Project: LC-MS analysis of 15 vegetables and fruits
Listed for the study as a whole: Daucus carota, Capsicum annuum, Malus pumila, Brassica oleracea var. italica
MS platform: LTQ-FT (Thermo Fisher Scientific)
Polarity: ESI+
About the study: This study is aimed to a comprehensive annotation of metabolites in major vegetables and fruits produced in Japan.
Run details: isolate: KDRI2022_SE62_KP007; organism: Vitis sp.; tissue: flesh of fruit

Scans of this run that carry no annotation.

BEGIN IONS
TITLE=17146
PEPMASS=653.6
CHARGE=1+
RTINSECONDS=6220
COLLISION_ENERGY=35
187.0 11
190.8 11
201.1 29
204.9 10
215.1 22
219.1 9
229.0 10
233.1 7
243.2 8
257.1 11
285.2 7
299.3 7
313.1 7
319.3 11
333.3 11
341.2 10
342.2 6
355.3 25
369.3 18
371.3 9
383.3 100
384.4 22
389.2 21
401.2 37
402.1 10
406.8 9
635.8 18
636.7 14
END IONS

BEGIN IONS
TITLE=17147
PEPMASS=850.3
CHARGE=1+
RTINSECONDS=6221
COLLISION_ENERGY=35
282.3 47
322.3 14
326.3 12
355.3 47
371.0 14
383.5 22
409.4 11
446.1 30
485.8 12
515.4 15
570.4 13
576.6 14
580.7 11
595.4 11
669.0 16
693.5 11
729.8 12
782.2 11
797.1 16
799.6 11
800.8 10
807.0 13
814.2 32
815.8 13
819.9 11
832.9 100
834.0 13
834.9 15
END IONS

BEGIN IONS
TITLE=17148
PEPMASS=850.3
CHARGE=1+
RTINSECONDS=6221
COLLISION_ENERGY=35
266.9 16
281.2 13
282.2 18
311.3 16
355.2 20
356.2 20
370.9 20
372.0 36
445.1 15
447.0 22
503.8 12
521.7 15
549.6 11
554.1 21
555.5 12
577.4 12
605.5 17
635.7 19
643.0 17
703.4 15
704.5 15
736.5 12
770.0 15
815.4 85
816.1 29
824.4 14
833.6 100
834.5 38
END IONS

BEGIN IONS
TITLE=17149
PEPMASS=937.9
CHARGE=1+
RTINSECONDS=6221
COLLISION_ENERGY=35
417.2 100
429.3 13
431.1 62
432.9 7
435.4 6
449.1 11
458.1 6
534.7 5
607.6 10
625.9 9
669.4 20
675.6 4
683.0 5
685.5 12
919.7 7
END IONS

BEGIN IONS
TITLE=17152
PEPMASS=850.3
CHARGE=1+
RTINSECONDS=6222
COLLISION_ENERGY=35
251.1 13
267.1 10
269.1 9
281.2 50
282.2 33
345.9 8
354.8 11
355.4 8
402.0 16
442.1 9
445.1 11
491.5 10
519.4 22
550.2 9
553.9 17
595.2 9
615.8 10
635.4 10
645.6 17
681.6 10
770.5 14
787.2 12
789.3 13
803.5 10
814.2 9
815.1 9
831.9 100
832.8 13
END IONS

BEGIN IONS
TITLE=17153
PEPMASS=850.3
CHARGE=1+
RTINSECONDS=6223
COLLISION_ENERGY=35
266.9 14
277.3 18
281.1 44
282.4 32
283.3 16
325.0 20
328.1 21
346.1 14
355.0 95
356.1 26
429.2 17
445.2 53
463.0 16
503.1 27
504.4 16
520.4 33
657.5 24
676.6 28
753.8 14
780.5 16
797.5 16
814.3 97
815.0 64
816.0 15
819.3 13
832.2 27
833.0 100
833.9 15
END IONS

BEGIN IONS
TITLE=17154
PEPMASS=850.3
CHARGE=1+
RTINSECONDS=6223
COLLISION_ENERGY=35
267.3 78
283.3 22
285.1 51
295.0 25
325.0 42
355.3 51
356.2 74
357.1 30
371.1 33
373.0 26
445.8 55
538.4 22
607.3 25
619.2 23
625.1 23
693.9 33
733.6 27
746.6 25
773.0 30
781.7 22
788.2 38
794.4 29
805.8 43
815.1 54
815.8 50
833.6 100
834.8 33
835.7 33
END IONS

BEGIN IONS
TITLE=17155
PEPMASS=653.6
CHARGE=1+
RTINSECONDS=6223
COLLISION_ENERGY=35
191.0 12
201.1 25
215.1 20
219.0 8
229.0 6
230.1 5
261.0 6
285.2 6
327.3 6
333.3 15
341.3 13
351.0 8
355.4 22
356.2 7
359.4 9
369.4 17
370.3 12
371.3 12
374.2 7
383.3 100
384.3 43
388.7 7
389.4 12
401.2 22
402.2 11
406.9 9
635.6 13
636.6 26
END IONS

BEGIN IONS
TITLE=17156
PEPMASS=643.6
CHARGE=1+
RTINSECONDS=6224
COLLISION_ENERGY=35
253.2 10
254.8 9
263.4 12
281.0 9
282.1 11
335.6 59
336.4 41
353.3 13
404.8 10
419.3 10
431.4 19
435.4 9
500.9 11
505.4 10
517.7 11
523.5 15
546.4 12
556.9 14
563.2 12
574.1 17
598.7 15
600.7 8
608.9 42
625.9 21
626.7 100
627.5 38
628.5 10
643.5 33
END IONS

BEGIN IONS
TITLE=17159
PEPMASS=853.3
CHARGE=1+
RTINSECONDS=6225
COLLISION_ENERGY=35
265.0 27
282.2 25
341.0 26
355.1 65
357.1 37
403.3 19
441.8 48
479.4 30
482.6 25
519.9 33
573.7 21
639.0 28
642.8 27
654.8 23
666.5 38
671.0 24
697.8 29
702.9 28
704.5 27
711.6 41
719.1 58
761.6 21
771.1 20
772.0 100
794.9 24
817.5 66
834.4 100
835.4 58
END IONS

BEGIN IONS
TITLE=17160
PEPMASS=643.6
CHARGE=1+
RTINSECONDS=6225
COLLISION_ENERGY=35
187.2 11
198.2 9
199.3 9
291.3 8
295.3 11
309.6 11
327.5 20
335.3 45
336.6 31
338.3 9
355.1 8
393.5 8
398.7 15
420.0 9
422.4 9
486.4 13
500.6 11
521.7 12
523.1 14
557.9 15
577.2 9
582.2 16
586.3 21
598.3 22
599.5 10
626.5 100
627.5 27
643.5 9
END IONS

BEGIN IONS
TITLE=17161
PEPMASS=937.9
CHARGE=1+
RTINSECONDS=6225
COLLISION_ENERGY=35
273.4 6
275.3 4
285.2 5
317.2 4
326.9 6
331.2 5
417.2 100
431.2 56
433.6 11
435.5 5
449.2 7
537.8 7
551.7 5
636.6 9
669.4 20
685.6 28
701.3 5
702.5 7
893.6 5
918.8 5
920.2 6
937.8 9
END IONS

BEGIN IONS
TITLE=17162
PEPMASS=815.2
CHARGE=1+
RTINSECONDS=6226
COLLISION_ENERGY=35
285.2 26
293.0 19
306.3 26
351.3 20
477.1 21
517.5 36
546.3 24
581.7 32
585.1 50
594.7 27
635.6 24
640.5 20
662.8 21
710.6 46
712.8 37
733.3 20
744.1 100
750.9 61
753.7 21
754.7 33
756.7 26
768.5 16
770.8 34
779.0 52
784.4 22
796.3 95
797.2 93
797.9 50
END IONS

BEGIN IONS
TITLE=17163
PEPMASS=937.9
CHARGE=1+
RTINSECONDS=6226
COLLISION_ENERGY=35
373.3 4
417.1 100
418.2 42
431.0 87
431.7 14
432.8 15
435.2 9
448.8 11
449.6 8
450.4 5
458.3 10
670.0 9
685.6 14
893.7 7
901.8 5
902.5 5
920.8 15
922.8 4
END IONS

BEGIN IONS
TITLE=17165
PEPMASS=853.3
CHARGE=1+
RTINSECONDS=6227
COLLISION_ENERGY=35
251.2 27
282.3 27
333.9 23
355.1 27
357.5 32
373.1 38
391.1 22
407.3 23
431.1 52
444.9 31
446.3 34
479.1 27
521.7 21
533.0 23
547.1 18
551.6 27
577.5 39
596.7 29
666.7 27
715.7 21
725.4 22
789.6 36
794.6 32
806.5 21
809.8 33
816.4 86
817.7 54
834.8 100
END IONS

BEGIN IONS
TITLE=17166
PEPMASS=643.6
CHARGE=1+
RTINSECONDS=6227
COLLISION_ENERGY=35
202.6 18
211.3 15
245.3 24
254.2 15
293.0 24
327.3 19
336.3 28
364.5 19
385.2 20
447.9 19
450.7 15
499.5 18
557.3 16
568.0 23
573.9 18
577.4 19
581.3 23
586.7 17
588.4 27
594.8 18
598.5 21
599.4 18
608.3 22
609.1 14
625.5 20
626.5 100
627.6 49
643.6 25
END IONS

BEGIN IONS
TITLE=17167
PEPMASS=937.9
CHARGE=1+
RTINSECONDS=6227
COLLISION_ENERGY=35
359.1 5
417.1 100
431.0 31
433.3 19
434.6 6
447.0 6
449.1 10
459.2 6
472.2 7
669.0 12
684.2 5
685.7 14
835.7 8
919.8 19
END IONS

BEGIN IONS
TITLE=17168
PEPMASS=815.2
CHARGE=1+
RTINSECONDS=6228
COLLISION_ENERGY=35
283.3 12
311.1 10
337.5 7
371.0 10
381.6 9
481.6 12
515.2 7
530.4 14
535.3 7
553.7 10
562.4 21
565.5 7
598.5 7
619.7 10
640.1 9
740.4 12
744.6 10
747.4 11
752.3 7
755.0 8
756.7 15
757.3 11
768.4 18
779.2 15
780.4 25
783.0 23
796.5 100
797.7 68
END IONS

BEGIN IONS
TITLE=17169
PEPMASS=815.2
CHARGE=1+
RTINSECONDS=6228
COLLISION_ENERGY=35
293.9 12
307.2 15
312.2 15
360.5 13
390.6 12
391.5 11
433.3 17
459.1 9
467.4 9
483.8 9
501.3 26
503.3 9
544.5 10
557.3 10
563.4 8
645.3 9
660.6 12
701.7 14
729.9 16
743.6 8
753.4 17
755.1 9
758.0 11
761.3 16
779.9 26
780.8 15
797.7 100
798.8 62
END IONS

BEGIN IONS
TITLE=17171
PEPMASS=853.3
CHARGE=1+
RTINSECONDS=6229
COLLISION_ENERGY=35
267.2 20
283.1 25
298.6 16
329.2 19
341.6 15
343.4 21
356.1 17
357.0 30
363.1 20
372.2 17
405.7 19
409.4 22
431.2 47
445.8 18
504.9 31
529.3 15
599.6 33
603.0 18
643.8 36
664.7 16
770.5 17
782.8 15
807.6 19
808.3 30
816.5 41
818.2 17
834.9 100
835.5 50
END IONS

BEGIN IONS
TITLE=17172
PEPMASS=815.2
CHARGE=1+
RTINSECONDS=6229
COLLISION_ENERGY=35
265.0 13
281.2 17
348.5 25
361.5 18
375.6 38
387.3 28
453.5 22
456.3 20
474.6 13
484.6 21
513.8 18
558.1 31
601.8 15
634.7 15
668.3 17
669.7 33
678.3 21
695.9 14
725.6 30
731.7 15
733.5 20
747.8 20
768.6 16
770.6 23
779.3 76
780.2 19
796.6 76
797.8 100
END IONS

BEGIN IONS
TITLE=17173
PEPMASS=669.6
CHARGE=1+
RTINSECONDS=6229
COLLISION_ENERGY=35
275.3 5
293.2 6
310.4 80
311.3 47
622.8 44
623.7 100
651.3 11
652.0 6
END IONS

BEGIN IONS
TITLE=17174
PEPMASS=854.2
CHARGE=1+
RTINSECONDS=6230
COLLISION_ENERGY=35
252.1 40
270.8 40
283.0 63
359.1 32
388.4 32
409.1 37
418.6 51
430.9 33
452.0 32
505.5 62
515.5 35
573.1 68
591.1 61
628.4 55
671.3 33
709.6 40
744.8 38
764.3 31
772.3 57
773.5 44
791.6 42
796.8 30
812.8 49
817.6 100
819.3 45
827.0 29
835.1 54
835.9 69
END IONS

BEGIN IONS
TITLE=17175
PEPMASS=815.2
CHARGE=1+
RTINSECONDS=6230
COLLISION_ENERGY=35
256.8 27
327.4 83
331.7 24
376.6 22
385.3 32
425.2 18
447.6 22
473.4 18
489.1 49
515.4 26
527.3 100
563.5 49
565.2 34
573.5 20
575.5 21
578.8 26
585.8 23
608.1 34
615.8 19
631.4 35
686.6 18
715.6 17
753.3 46
754.9 29
771.8 38
780.6 50
798.8 58
799.6 76
END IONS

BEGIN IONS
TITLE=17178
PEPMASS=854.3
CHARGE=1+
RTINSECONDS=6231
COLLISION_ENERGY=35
268.9 21
345.4 18
357.1 12
370.7 15
372.9 26
398.2 16
435.5 12
463.3 13
477.1 12
483.3 24
495.8 26
514.2 12
630.8 16
656.2 15
665.0 17
712.6 15
723.2 18
740.5 25
753.4 13
762.5 17
783.1 18
794.6 18
796.1 12
817.7 22
825.7 21
835.6 100
836.7 31
854.0 22
END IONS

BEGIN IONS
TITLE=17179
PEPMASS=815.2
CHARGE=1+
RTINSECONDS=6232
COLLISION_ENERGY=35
261.1 7
315.5 8
319.4 9
343.3 8
376.2 8
449.2 6
482.0 5
485.5 5
490.4 6
539.1 6
578.5 8
601.9 7
645.7 8
679.5 6
699.3 6
712.3 23
714.7 5
726.4 8
727.7 19
739.1 6
742.0 8
745.5 16
755.5 22
771.9 5
775.5 7
779.3 16
797.6 100
799.0 12
END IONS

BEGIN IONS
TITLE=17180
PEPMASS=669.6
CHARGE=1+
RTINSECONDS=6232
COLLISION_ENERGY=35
275.3 7
293.4 7
310.3 96
311.3 56
622.7 44
623.7 100
651.6 15
END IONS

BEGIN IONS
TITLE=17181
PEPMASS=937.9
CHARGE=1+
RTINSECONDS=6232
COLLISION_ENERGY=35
416.7 14
417.3 100
418.3 21
431.1 68
432.0 19
435.2 17
449.3 27
472.1 11
525.4 4
588.3 5
669.2 8
685.4 14
686.4 28
700.9 11
851.3 7
920.7 5
END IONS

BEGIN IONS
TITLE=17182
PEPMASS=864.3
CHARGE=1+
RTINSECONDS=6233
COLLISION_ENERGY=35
249.2 9
251.1 5
267.1 58
281.0 28
325.0 13
341.0 31
355.1 100
371.0 37
429.2 22
445.2 21
465.3 8
501.2 9
505.5 6
523.4 10
552.8 7
611.2 6
615.4 5
633.9 6
733.7 5
773.6 5
787.1 7
789.4 6
800.8 8
806.0 9
818.4 6
845.6 27
846.6 14
847.4 5
END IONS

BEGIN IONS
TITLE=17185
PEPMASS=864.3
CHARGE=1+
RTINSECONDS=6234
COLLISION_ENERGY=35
249.0 7
251.0 30
263.1 6
267.2 21
281.1 50
309.5 9
325.1 11
341.0 70
355.0 100
370.9 44
413.3 7
429.0 37
441.1 8
444.8 30
487.4 12
503.0 11
519.0 19
551.4 7
575.9 15
576.7 11
606.3 10
631.8 9
676.8 7
708.7 7
758.7 11
775.2 7
845.6 21
846.8 9
END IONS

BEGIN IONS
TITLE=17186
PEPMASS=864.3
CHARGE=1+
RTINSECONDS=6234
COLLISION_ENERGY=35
249.0 8
250.9 9
267.1 39
268.1 16
281.1 59
307.3 6
325.2 7
327.1 10
341.0 22
342.1 24
355.1 100
356.2 42
370.8 49
429.0 26
430.2 11
444.9 26
445.7 7
448.5 5
503.2 33
519.0 24
576.6 9
705.7 6
743.1 15
757.5 5
777.6 9
828.4 9
846.6 17
847.6 8
END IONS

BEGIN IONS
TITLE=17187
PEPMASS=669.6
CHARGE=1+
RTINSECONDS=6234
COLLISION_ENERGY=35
275.3 9
293.4 13
294.4 7
310.3 100
311.5 50
359.4 4
622.7 45
623.7 70
635.6 6
650.7 5
651.7 25
END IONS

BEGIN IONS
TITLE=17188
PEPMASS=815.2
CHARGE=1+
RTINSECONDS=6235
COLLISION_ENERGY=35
253.0 19
295.2 17
373.7 22
378.3 23
389.4 21
409.4 34
443.6 16
504.4 15
509.5 22
522.4 18
527.5 17
535.2 22
563.2 31
590.7 24
657.9 17
665.9 15
695.8 26
713.3 37
715.3 22
716.2 20
737.4 20
741.4 51
753.6 21
755.6 19
769.7 28
779.6 31
797.2 39
797.8 100
END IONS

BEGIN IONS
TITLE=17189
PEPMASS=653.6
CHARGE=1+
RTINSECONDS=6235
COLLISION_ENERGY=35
200.9 17
202.0 15
203.0 8
215.0 12
216.1 12
220.0 8
334.3 11
342.3 8
346.3 10
355.4 11
356.2 13
370.4 10
371.6 7
372.5 8
373.4 7
383.2 42
384.3 100
385.3 25
389.4 13
390.2 8
401.3 14
402.1 17
403.4 11
420.4 8
567.3 7
590.8 7
636.6 10
637.5 58
END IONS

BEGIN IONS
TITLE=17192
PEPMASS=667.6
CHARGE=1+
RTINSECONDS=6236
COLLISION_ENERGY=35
261.4 6
311.2 11
311.8 10
334.9 10
336.4 6
382.6 7
389.3 17
407.0 6
417.5 24
476.3 6
530.3 6
535.4 6
563.3 6
593.5 11
603.3 12
607.3 13
609.6 8
611.5 19
618.6 12
621.5 11
625.5 6
631.6 7
633.6 6
635.4 10
639.5 9
648.8 100
649.7 58
650.5 8
END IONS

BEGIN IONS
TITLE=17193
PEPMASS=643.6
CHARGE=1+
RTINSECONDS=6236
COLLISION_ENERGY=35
203.1 13
213.0 9
283.3 12
284.4 18
308.4 9
331.6 9
335.5 100
336.5 13
337.5 8
409.3 8
413.5 8
438.4 7
453.7 12
520.2 8
543.6 10
553.6 8
555.5 9
561.9 12
565.6 12
567.6 10
573.3 14
585.5 9
594.6 7
597.8 28
599.6 9
607.2 19
625.4 44
643.6 18
END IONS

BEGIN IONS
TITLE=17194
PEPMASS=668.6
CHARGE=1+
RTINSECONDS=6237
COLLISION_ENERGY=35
275.3 9
293.3 6
310.3 96
622.7 100
649.8 8
650.7 15
END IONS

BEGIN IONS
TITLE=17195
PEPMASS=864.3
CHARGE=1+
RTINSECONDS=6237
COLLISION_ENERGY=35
250.8 12
264.8 13
267.0 43
281.1 43
297.1 6
325.0 17
327.0 7
341.1 28
355.1 100
367.4 7
371.1 25
415.0 8
429.2 30
445.0 27
500.5 8
503.2 9
513.2 7
519.1 10
523.6 6
631.7 10
745.4 11
777.1 6
782.9 6
803.6 5
814.8 11
829.0 5
845.9 17
846.8 6
END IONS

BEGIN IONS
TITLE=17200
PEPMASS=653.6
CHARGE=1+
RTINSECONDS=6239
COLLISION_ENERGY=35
187.1 13
190.9 4
201.0 27
215.1 20
219.0 9
229.2 4
271.1 4
313.1 7
319.3 5
327.2 9
331.0 6
333.5 7
336.7 5
341.1 8
345.5 6
355.3 19
369.4 12
371.4 10
373.5 5
381.3 8
383.4 100
389.3 22
401.2 28
406.8 10
583.3 5
604.4 5
634.7 24
635.7 36
END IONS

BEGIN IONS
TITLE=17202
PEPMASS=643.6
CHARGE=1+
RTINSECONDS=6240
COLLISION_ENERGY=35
243.4 9
301.2 6
302.5 7
327.3 9
332.3 7
335.3 100
336.6 29
386.6 8
393.3 9
437.0 6
457.8 6
501.5 12
513.2 14
526.7 6
542.6 6
554.9 8
559.3 7
562.7 11
569.7 12
576.7 13
585.7 16
594.6 21
595.5 7
597.6 25
611.3 10
625.4 65
626.3 22
643.7 20
END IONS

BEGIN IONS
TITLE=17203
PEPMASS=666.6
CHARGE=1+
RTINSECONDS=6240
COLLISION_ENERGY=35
293.0 9
310.3 86
389.4 5
415.1 5
552.3 5
601.4 6
605.4 6
619.4 13
622.7 100
631.9 6
650.7 17
END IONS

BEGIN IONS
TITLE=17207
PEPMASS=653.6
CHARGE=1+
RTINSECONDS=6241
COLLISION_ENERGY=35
189.0 5
190.8 6
201.0 15
205.1 6
215.1 16
218.9 5
229.2 8
233.0 5
257.1 5
275.3 6
299.3 5
313.1 8
327.3 5
333.2 8
341.1 5
355.3 12
369.2 11
371.3 10
373.1 7
383.3 100
389.3 15
401.1 36
406.4 5
407.3 5
603.5 5
604.5 5
634.6 10
635.7 29
END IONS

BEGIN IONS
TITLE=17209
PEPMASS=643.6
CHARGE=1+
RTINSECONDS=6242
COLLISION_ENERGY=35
263.3 23
266.7 11
287.2 11
295.1 12
317.3 10
325.3 11
335.3 100
336.4 15
337.3 10
391.3 9
397.2 13
443.4 14
479.5 13
483.0 15
490.5 10
537.5 24
555.1 15
558.8 10
583.5 34
585.5 15
594.3 40
597.7 33
599.4 10
611.1 11
612.2 14
625.5 91
626.3 27
643.7 57
END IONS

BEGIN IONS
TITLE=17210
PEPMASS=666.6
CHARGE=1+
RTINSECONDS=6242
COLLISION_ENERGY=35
203.2 6
220.9 5
255.1 6
267.5 6
275.2 5
310.3 94
315.2 5
381.0 6
423.5 5
444.8 6
456.3 7
491.3 9
541.9 7
577.4 5
583.6 7
591.2 8
594.4 5
597.4 6
601.6 8
605.2 23
608.2 8
610.7 6
619.6 24
622.7 100
632.5 6
637.4 5
649.6 6
650.8 25
END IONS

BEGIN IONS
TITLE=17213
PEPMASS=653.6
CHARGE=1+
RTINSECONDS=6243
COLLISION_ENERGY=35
187.1 9
190.8 11
201.0 21
205.0 10
215.1 25
219.0 14
229.1 15
232.9 7
263.2 7
275.3 9
323.2 14
333.2 8
341.2 13
355.3 26
369.4 18
371.3 16
373.3 10
382.8 10
383.4 100
389.3 28
401.3 41
407.1 11
479.7 7
603.4 13
604.2 8
621.3 8
634.8 28
635.6 45
END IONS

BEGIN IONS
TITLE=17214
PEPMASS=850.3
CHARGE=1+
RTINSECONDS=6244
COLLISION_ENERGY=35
297.1 61
310.7 40
425.4 60
432.0 39
433.6 42
446.8 87
449.1 46
518.1 47
536.5 77
579.6 51
607.5 45
621.5 40
624.7 62
709.7 62
717.8 40
723.4 41
733.5 57
744.4 80
772.8 59
775.6 58
792.1 100
800.1 96
800.8 68
805.7 45
814.2 55
816.5 48
831.6 73
832.5 72
END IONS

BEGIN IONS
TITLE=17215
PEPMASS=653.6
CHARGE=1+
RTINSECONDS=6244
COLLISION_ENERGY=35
187.1 9
201.0 30
205.0 12
215.1 21
218.5 9
219.1 8
229.1 6
232.7 6
305.3 9
319.2 9
333.4 9
341.3 10
351.4 11
355.3 20
356.4 8
369.3 11
373.3 5
383.3 100
384.4 27
389.2 12
401.2 29
402.1 14
406.8 6
408.0 9
545.3 6
586.9 7
605.5 12
636.2 20
END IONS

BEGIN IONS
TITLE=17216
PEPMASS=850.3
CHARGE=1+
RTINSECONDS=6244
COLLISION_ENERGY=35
280.7 37
355.1 39
359.0 29
379.4 27
459.7 39
504.5 45
529.4 28
531.6 25
561.5 43
569.5 39
622.5 29
633.4 28
655.6 37
661.0 33
664.8 33
667.5 28
675.4 25
722.0 32
732.3 43
747.5 77
769.4 61
770.9 28
783.8 43
790.5 60
801.3 59
814.6 43
821.9 26
833.4 100
END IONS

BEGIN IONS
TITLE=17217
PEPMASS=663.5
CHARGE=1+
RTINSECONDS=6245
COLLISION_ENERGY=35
495.4 6
551.3 38
607.3 100
END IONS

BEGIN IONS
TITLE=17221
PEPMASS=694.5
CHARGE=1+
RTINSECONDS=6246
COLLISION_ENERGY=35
607.3 7
663.4 100
END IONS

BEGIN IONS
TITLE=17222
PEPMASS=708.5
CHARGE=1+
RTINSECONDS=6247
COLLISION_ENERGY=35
607.4 16
663.3 100
END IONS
